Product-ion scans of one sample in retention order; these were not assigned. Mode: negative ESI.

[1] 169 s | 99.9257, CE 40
strong (>30%): 99.9257
medium (5-30%): 58.0296

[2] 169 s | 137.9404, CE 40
strong (>30%): 111.9374 108.0216 137.9405
weak (<5%): 92.0267 96.0565 91.0192 94.0297 54.0485

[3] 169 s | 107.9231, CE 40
strong (>30%): 99.9257
medium (5-30%): 100.9259 65.0143
weak (<5%): 65.9984 81.0456 66.0177 107.9234 67.0300

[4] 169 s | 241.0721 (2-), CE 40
strong (>30%): 241.0723 184.0017
medium (5-30%): 184.5037 176.9935
weak (<5%): 79.9572 191.0091 197.1550 225.0262 233.9313 299.2539 108.8196 374.6018 223.0290 170.3012 77.0159 67.6273

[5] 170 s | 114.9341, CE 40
strong (>30%): 114.9343
medium (5-30%): 97.9312
weak (<5%): 99.9254 71.0502

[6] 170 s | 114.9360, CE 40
strong (>30%): 114.9343
medium (5-30%): 97.9312
weak (<5%): 71.0500 99.9259

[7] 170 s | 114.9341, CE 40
strong (>30%): 114.9343
medium (5-30%): 97.9312
weak (<5%): 71.0500

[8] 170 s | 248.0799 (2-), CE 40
strong (>30%): 248.0801 184.0018
medium (5-30%): 184.5041 176.9940 191.0092 79.9572
weak (<5%): 287.0386 177.4973 171.9836 62.0197 198.0182

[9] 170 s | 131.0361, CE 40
strong (>30%): 131.0361 100.9335 115.9206
medium (5-30%): 65.0143 89.0144 90.0096
weak (<5%): 91.0299 101.9337 116.9206 104.0254 87.0448 99.9258 64.0066 67.0297

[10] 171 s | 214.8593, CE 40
strong (>30%): 197.8566 214.8593 116.9284 114.9339
weak (<5%): 97.9310 99.9258 143.0820 171.1031 121.0517 59.0135 173.0824 100.1321 125.0985

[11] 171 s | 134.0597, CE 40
strong (>30%): 80.9651
medium (5-30%): 65.0145 107.0251 134.0598
weak (<5%): 79.9573 116.9207 92.0254 92.0143 65.9983 106.0412 91.0301 119.0484

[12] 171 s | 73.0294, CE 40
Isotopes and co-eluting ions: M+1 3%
strong (>30%): 73.0294
medium (5-30%): 72.9930

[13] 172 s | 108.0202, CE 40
strong (>30%): 99.9257
medium (5-30%): 100.9258 65.0143 108.0212 65.9983 66.0177
weak (<5%): 81.0456 67.0301 101.9239

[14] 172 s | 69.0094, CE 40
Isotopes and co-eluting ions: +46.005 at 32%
strong (>30%): 69.0094
weak (<5%): 51.0067 53.7762 62.1192

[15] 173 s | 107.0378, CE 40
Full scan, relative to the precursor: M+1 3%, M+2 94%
strong (>30%): 107.0365 65.0144
medium (5-30%): 99.9258
weak (<5%): 66.0095 64.0065 66.0179 97.9313 65.9985 64.0192 92.0128

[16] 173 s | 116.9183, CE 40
strong (>30%): 99.9258

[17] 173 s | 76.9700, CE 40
strong (>30%): 76.9700 59.9851

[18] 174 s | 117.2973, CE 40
strong (>30%): 99.9257
medium (5-30%): 100.9258

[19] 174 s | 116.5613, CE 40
strong (>30%): 99.9257

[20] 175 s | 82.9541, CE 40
strong (>30%): 82.9541
weak (<5%): 66.9592 68.0016

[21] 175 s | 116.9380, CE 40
strong (>30%): 99.9258

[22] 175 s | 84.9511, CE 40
strong (>30%): 84.9512
weak (<5%): 68.9563

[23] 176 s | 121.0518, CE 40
strong (>30%): 93.0345 121.0515
medium (5-30%): 77.0396 111.1241

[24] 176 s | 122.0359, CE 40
strong (>30%): 122.0338
medium (5-30%): 94.0295 81.0456 79.9572 94.0366 79.0301 67.0300 95.0250 80.9745

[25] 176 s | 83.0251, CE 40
strong (>30%): 66.9591 83.0249

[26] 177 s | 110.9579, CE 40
strong (>30%): 110.9579 79.9573 95.9345
medium (5-30%): 95.9522 80.9651 83.0138
weak (<5%): 64.9701 55.0186

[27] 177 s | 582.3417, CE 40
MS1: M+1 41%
strong (>30%): 78.9589 87.0082 281.2492 152.9952 435.2487
medium (5-30%): 99.0086 62.9639 233.2337 375.1293 76.0940 96.9689 53.9454

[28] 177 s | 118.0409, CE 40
strong (>30%): 100.9259
medium (5-30%): 101.9239

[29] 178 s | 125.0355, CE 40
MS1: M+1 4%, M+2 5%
strong (>30%): 125.0355
weak (<5%): 62.9638

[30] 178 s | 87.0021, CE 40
strong (>30%): 56.6776 68.3844 53.5340

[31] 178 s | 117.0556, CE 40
strong (>30%): 99.9257
weak (<5%): 73.0294

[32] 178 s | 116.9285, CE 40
strong (>30%): 100.9258
weak (<5%): 64.0190 62.2872 91.0299 92.2088 105.4519

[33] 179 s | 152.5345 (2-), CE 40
strong (>30%): 74.0247
medium (5-30%): 78.9590 128.0353 86.0247 109.0294 145.0613 143.0460 141.0668 122.0370 99.0561 127.0512 109.0657
weak (<5%): 109.0408 125.0976 125.0351 116.0175 135.0561 129.5407 232.5593 110.0242 62.9638 58.0297 82.0297 87.0559 167.0462 81.0457 135.0217 97.0406 96.9694 125.0247 179.0457 96.0461 123.0453 123.0556 110.0357 97.0297

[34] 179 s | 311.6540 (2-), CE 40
strong (>30%): 78.9590 99.0087 268.1378 152.9957
medium (5-30%): 183.0119 135.0074 268.6400 283.2647 232.4315 184.0180 117.0193
weak (<5%): 495.0045 63.8716 105.8424 55.3680

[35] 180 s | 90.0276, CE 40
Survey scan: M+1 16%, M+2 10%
strong (>30%): 90.0277
weak (<5%): 74.9906 72.0172 61.0628 69.9446

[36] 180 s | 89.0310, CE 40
strong (>30%): 71.0135 87.0090 55.0797

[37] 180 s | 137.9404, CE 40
strong (>30%): 108.0216 111.9374 137.9405
weak (<5%): 92.0267 91.0185

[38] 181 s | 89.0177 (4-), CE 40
strong (>30%): 71.0138 87.0082 79.2258
medium (5-30%): 114.9439

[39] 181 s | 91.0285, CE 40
strong (>30%): 74.9907
medium (5-30%): 59.9671
weak (<5%): 91.0289

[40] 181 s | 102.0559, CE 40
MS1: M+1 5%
strong (>30%): 102.0559 73.0295
medium (5-30%): 91.0507

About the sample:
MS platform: Thermo Q Exactive HF-X Orbitrap
Preparation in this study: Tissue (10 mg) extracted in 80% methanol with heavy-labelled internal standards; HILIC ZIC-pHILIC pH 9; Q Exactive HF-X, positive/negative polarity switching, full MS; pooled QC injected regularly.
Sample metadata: method: data-dependent MS/MS, negative mode; run type: pooled QC; material: Brain; chromatography: HILIC; SeQuant ZIC- pHILIC (150 x 2.1mm,5um)
Title: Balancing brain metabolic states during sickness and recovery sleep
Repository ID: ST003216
